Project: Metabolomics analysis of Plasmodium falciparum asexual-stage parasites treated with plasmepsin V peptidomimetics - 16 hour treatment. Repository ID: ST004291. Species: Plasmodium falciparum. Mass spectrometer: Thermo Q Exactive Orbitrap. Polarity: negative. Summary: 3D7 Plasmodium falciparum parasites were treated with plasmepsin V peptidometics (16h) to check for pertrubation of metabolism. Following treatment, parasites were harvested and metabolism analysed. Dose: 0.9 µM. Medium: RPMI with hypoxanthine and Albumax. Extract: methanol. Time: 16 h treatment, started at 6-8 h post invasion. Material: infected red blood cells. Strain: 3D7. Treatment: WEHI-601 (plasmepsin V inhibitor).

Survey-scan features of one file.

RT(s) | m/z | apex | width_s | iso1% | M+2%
913 | 268.958 | 4.4e5 | 13 | - | -
914 | 606.074 | 5.5e5 | 16 | - | -
916 | 124.007 | 5.0e5 | 16 | - | -
920 | 261.038 | 5.1e5 | 13 | - | -
920 | 214.049 | 3.7e5 | 12 | - | -
921 | 426.022 | 8.8e5 | 19 | - | -
922 | 259.022 | 1.3e6 | 13 | 7 | -
923 | 384.996 | 4.8e5 | 13 | 13 | 11
924 | 347.040 | 1.9e6 | 13 | 13 | 3
924 | 200.903 | 6.8e5 | 60 | - | -
925 | 160.949 | 1.4e7 | 95 | - | -
925 | 118.958 | 1.3e6 | 92 | - | -
926 | 116.960 | 1.7e7 | 93 | - | -
927 | 154.916 | 5.3e6 | 59 | - | -
927 | 156.914 | 8.6e5 | 60 | - | -
927 | 536.729 | 6.6e5 | 52 | - | -
927 | 172.926 | 6.1e5 | 62 | - | -
928 | 198.905 | 4.4e6 | 63 | - | -
928 | 336.818 | 3.0e6 | 55 | - | -
928 | 260.906 | 1.9e6 | 62 | - | -
928 | 298.862 | 1.7e6 | 57 | - | -
928 | 96.970 | 5.5e5 | 20 | - | -
928 | 294.826 | 4.5e5 | 51 | - | -
928 | 512.684 | 3.8e5 | 52 | - | -
929 | 95.986 | 1.5e6 | 14 | - | -
929 | 168.991 | 5.5e5 | 14 | - | -
930 | 236.861 | 1.1e7 | 56 | - | -
930 | 238.859 | 2.4e6 | 56 | 3 | -
930 | 292.828 | 1.5e6 | 53 | - | -
930 | 398.818 | 1.0e6 | 52 | - | -
930 | 254.873 | 5.8e5 | 49 | - | -
930 | 376.771 | 4.1e5 | 53 | - | -
931 | 436.774 | 1.5e6 | 54 | - | -
931 | 374.773 | 1.2e6 | 52 | - | -
931 | 229.083 | 1.1e6 | 15 | 10 | -
931 | 104.035 | 1.0e6 | 5 | - | -
931 | 338.816 | 9.1e5 | 55 | - | -
931 | 677.499 | 8.5e5 | 90 | - | -
931 | 300.860 | 3.6e5 | 57 | - | -
932 | 216.916 | 1.7e6 | 62 | - | -
932 | 474.729 | 5.1e5 | 52 | - | -
933 | 162.948 | 1.1e6 | 91 | - | -
933 | 117.019 | 4.6e5 | 15 | - | -
934 | 139.976 | 1.8e6 | 15 | - | -
934 | 430.740 | 4.2e5 | 53 | - | -
934 | 636.688 | 4.0e5 | 53 | - | -
936 | 140.012 | 3.7e5 | 16 | - | -
937 | 147.030 | 5.0e6 | 14 | 6 | 1
937 | 129.019 | 5.8e5 | 15 | - | -
938 | 438.772 | 5.8e5 | 54 | - | -
938 | 174.088 | 4.1e5 | 15 | 6 | -
939 | 104.035 | 2.2e6 | 8 | - | -
940 | 556.372 | 3.5e5 | 15 | 33 | -
942 | 203.992 | 4.6e5 | 17 | - | -
943 | 95.986 | 1.6e6 | 6 | - | -
946 | 172.917 | 5.6e5 | 71 | - | -
950 | 95.986 | 1.2e6 | 3 | - | -
955 | 96.970 | 6.6e6 | 5 | - | -
956 | 95.986 | 1.1e6 | 7 | - | -
956 | 328.804 | 4.2e5 | 27 | - | -
957 | 225.161 | 3.1e6 | 96 | 14 | -
957 | 372.794 | 8.2e5 | 30 | - | -
959 | 272.838 | 2.7e6 | 22 | - | -
959 | 274.836 | 5.8e5 | 23 | - | -
961 | 234.882 | 1.1e6 | 20 | - | -
961 | 270.859 | 5.7e5 | 14 | - | -
962 | 96.970 | 1.6e7 | 12 | - | -
962 | 196.926 | 4.6e6 | 17 | 2 | 8
962 | 190.892 | 4.3e6 | 20 | - | -
962 | 134.926 | 3.1e6 | 16 | - | -
962 | 252.848 | 2.4e6 | 12 | - | -
962 | 308.814 | 1.6e6 | 16 | - | -
962 | 152.936 | 1.5e6 | 17 | - | -
962 | 368.835 | 1.3e6 | 11 | - | -
962 | 406.791 | 7.1e5 | 12 | - | -
962 | 192.890 | 6.1e5 | 20 | - | -
962 | 408.769 | 4.4e5 | 20 | - | -
963 | 194.947 | 6.2e6 | 11 | - | -
963 | 232.902 | 5.4e6 | 12 | - | -
963 | 176.936 | 2.7e6 | 11 | - | -
963 | 330.879 | 1.7e6 | 10 | - | -
963 | 292.923 | 7.5e5 | 9 | - | -
963 | 214.892 | 5.8e5 | 12 | - | -
963 | 504.768 | 5.4e5 | 11 | 10 | 17
963 | 428.856 | 5.1e5 | 8 | - | -
963 | 466.812 | 5.1e5 | 10 | - | -
963 | 310.812 | 3.8e5 | 15 | - | -
964 | 444.747 | 4.5e5 | 16 | - | -
964 | 542.723 | 4.3e5 | 12 | 15 | -
965 | 580.680 | 3.7e5 | 14 | 20 | 34
970 | 445.053 | 4.5e5 | 13 | 15 | -
972 | 145.014 | 1.4e6 | 15 | 8 | -
977 | 259.022 | 5.7e5 | 31 | - | -
980 | 451.329 | 2.8e6 | 75 | 29 | -
993 | 133.014 | 2.0e7 | 14 | 5 | 1
994 | 115.004 | 1.0e6 | 16 | 6 | -
1000 | 565.048 | 1.1e6 | 14 | 18 | 5
1001 | 96.970 | 1.5e6 | 27 | - | -
1020 | 259.023 | 1.8e6 | 15 | 8 | -
1021 | 179.056 | 3.3e6 | 16 | 7 | 1
1026 | 514.328 | 8.5e5 | 114 | 26 | -
1026 | 487.306 | 4.7e5 | 104 | 32 | 32
1039 | 175.036 | 4.5e6 | 14 | 5 | 2
1039 | 132.030 | 1.8e6 | 14 | 5 | 1
1044 | 338.067 | 1.2e6 | 12 | 11 | 5
1047 | 611.146 | 7.4e6 | 14 | 27 | 13
1047 | 305.069 | 1.1e6 | 14 | 28 | -
1048 | 649.100 | 9.5e5 | 14 | 28 | 19
1051 | 90.971 | 3.6e5 | 21 | - | -
1055 | 96.970 | 8.0e5 | 4 | - | -
1055 | 90.971 | 3.7e5 | 6 | - | -
1056 | 184.986 | 7.8e5 | 21 | 4 | 2
1075 | 96.970 | 6.7e5 | 6 | - | -
1081 | 96.970 | 6.4e5 | 4 | - | -
1084 | 152.927 | 5.8e5 | 60 | - | -
1085 | 96.970 | 6.2e5 | 12 | - | -
1085 | 90.971 | 4.7e5 | 35 | - | -
1096 | 96.960 | 3.7e5 | 9 | - | -
1101 | 90.971 | 4.5e5 | 26 | - | -
1108 | 96.960 | 1.0e6 | 11 | - | -
1109 | 96.970 | 5.3e5 | 26 | - | -
1113 | 290.968 | 4.2e5 | 14 | 6 | 3
1117 | 354.062 | 3.0e6 | 14 | 12 | 4
1118 | 549.296 | 1.3e6 | 18 | 29 | 9
1118 | 194.937 | 3.7e5 | 22 | - | -
1119 | 96.960 | 2.2e6 | 11 | - | -
1122 | 194.928 | 2.9e6 | 12 | - | -
1124 | 216.910 | 4.8e5 | 18 | - | -
1124 | 232.884 | 3.6e5 | 30 | - | -
1125 | 152.918 | 7.0e5 | 37 | - | -
1138 | 96.970 | 3.9e5 | 14 | - | -
1144 | 96.970 | 3.8e5 | 33 | - | -
1203 | 90.971 | 6.2e5 | 63 | - | -
1227 | 90.971 | 7.3e5 | 23 | - | -
1248 | 90.971 | 7.6e5 | 20 | - | -
1264 | 90.971 | 7.5e5 | 7 | - | -
1273 | 90.971 | 8.1e5 | 18 | - | -
1303 | 90.971 | 8.5e5 | 45 | - | -
1303 | 256.891 | 4.7e5 | 164 | - | -
1304 | 190.919 | 8.4e5 | 130 | - | -
1306 | 229.888 | 5.0e5 | 63 | 7 | -
1307 | 238.908 | 4.2e5 | 63 | - | -
1322 | 131.083 | 7.4e5 | 14 | 6 | -
1322 | 205.051 | 7.3e5 | 16 | 6 | -
1326 | 238.892 | 1.1e6 | 12 | - | -
1346 | 90.971 | 7.9e5 | 24 | - | -
1357 | 219.067 | 5.1e5 | 16 | 6 | -
1358 | 145.098 | 4.2e5 | 18 | 7 | -
1381 | 90.971 | 7.9e5 | 32 | - | -
1415 | 90.971 | 8.3e5 | 28 | - | -
1435 | 90.971 | 8.0e5 | 5 | - | -
1443 | 173.105 | 4.3e6 | 25 | 6 | 1
1444 | 90.971 | 7.7e5 | 6 | - | -
1445 | 229.062 | 7.8e5 | 28 | 6 | -
1502 | 90.971 | 9.2e5 | 64 | - | -
1577 | 164.940 | 6.3e5 | 304 | - | -
1582 | 90.971 | 1.0e6 | 94 | - | -
1600 | 229.888 | 6.2e5 | 168 | - | -
1603 | 238.908 | 5.0e5 | 170 | - | -
1622 | 249.884 | 3.8e5 | 161 | - | -
1628 | 256.891 | 5.5e5 | 61 | - | -
1629 | 232.896 | 4.3e5 | 12 | 4 | 6
1633 | 222.915 | 7.2e5 | 21 | - | -
1633 | 235.905 | 4.1e5 | 12 | 3 | 3
1635 | 255.901 | 3.8e5 | 11 | 5 | -
1636 | 288.887 | 4.2e5 | 14 | 6 | 5
1636 | 262.907 | 3.6e5 | 19 | 3 | -
1637 | 328.879 | 4.5e5 | 18 | - | -
1641 | 156.943 | 1.1e6 | 28 | - | -
1642 | 291.895 | 4.9e5 | 14 | 5 | 3
1642 | 394.851 | 4.8e5 | 14 | 6 | -
1643 | 100.986 | 2.0e6 | 11 | - | -
1643 | 344.878 | 3.8e5 | 13 | 5 | -
1656 | 94.981 | 5.3e5 | 12 | - | -
1658 | 824.727 | 3.9e5 | 26 | 11 | -
1659 | 277.145 | 7.8e5 | 12 | 18 | -
1659 | 207.139 | 5.6e5 | 17 | 16 | -
1660 | 288.157 | 5.6e5 | 16 | 16 | -
1665 | 94.981 | 1.0e6 | 28 | - | -
1670 | 224.166 | 4.2e5 | 28 | - | -
1670 | 235.170 | 3.8e5 | 19 | - | -
1670 | 182.010 | 3.6e5 | 33 | - | -
1670 | 166.054 | 1.1e6 | 117 | 8 | 6
1675 | 261.137 | 4.0e5 | 40 | - | -
1676 | 225.161 | 3.3e7 | 39 | 13 | 1
1676 | 535.311 | 1.5e6 | 34 | - | -
1676 | 339.200 | 1.3e6 | 32 | - | -
1676 | 326.188 | 5.4e5 | 32 | - | -
1677 | 487.306 | 3.3e6 | 36 | 25 | 32
1678 | 311.169 | 3.0e6 | 32 | - | -
1680 | 325.184 | 2.4e6 | 33 | - | -
1680 | 557.294 | 5.8e5 | 34 | - | -
1680 | 783.464 | 5.8e5 | 32 | - | -
1683 | 451.329 | 4.0e7 | 38 | 27 | -
1683 | 513.329 | 2.4e7 | 36 | 53 | 13
1683 | 473.311 | 3.1e6 | 37 | 31 | -
1683 | 762.485 | 9.0e5 | 33 | - | -
1683 | 495.292 | 7.5e5 | 36 | - | -
1683 | 536.314 | 4.4e5 | 31 | - | -
1683 | 199.170 | 3.8e5 | 42 | - | -
1684 | 699.480 | 1.7e6 | 32 | - | -
1685 | 213.186 | 5.5e5 | 27 | 11 | -
1686 | 248.080 | 6.7e5 | 12 | 26 | -
1686 | 312.172 | 6.2e5 | 32 | - | -
1687 | 297.153 | 8.9e5 | 33 | - | -
1687 | 763.501 | 4.8e5 | 29 | - | -
1689 | 739.499 | 1.6e7 | 31 | 44 | 11
1689 | 678.502 | 6.0e6 | 32 | 24 | -
1689 | 700.483 | 7.4e5 | 31 | - | -
1689 | 391.284 | 7.3e5 | 23 | 29 | -
1689 | 243.197 | 3.8e5 | 23 | - | -
1690 | 453.335 | 1.7e6 | 37 | - | -
1691 | 761.482 | 2.0e6 | 32 | - | -
1692 | 677.499 | 1.5e7 | 33 | - | -
1692 | 845.465 | 4.1e5 | 29 | - | -
1692 | 742.507 | 4.4e5 | 27 | - | -
1693 | 114.936 | 5.4e5 | 35 | - | -
1712 | 213.115 | 6.3e5 | 21 | - | -
1726 | 303.037 | 3.6e5 | 27 | 13 | -
1729 | 109.004 | 3.9e5 | 83 | 4 | -
1735 | 258.052 | 5.1e5 | 24 | 15 | -
1792 | 109.004 | 4.7e5 | 92 | - | -
1839 | 109.004 | 4.7e5 | 7 | - | -
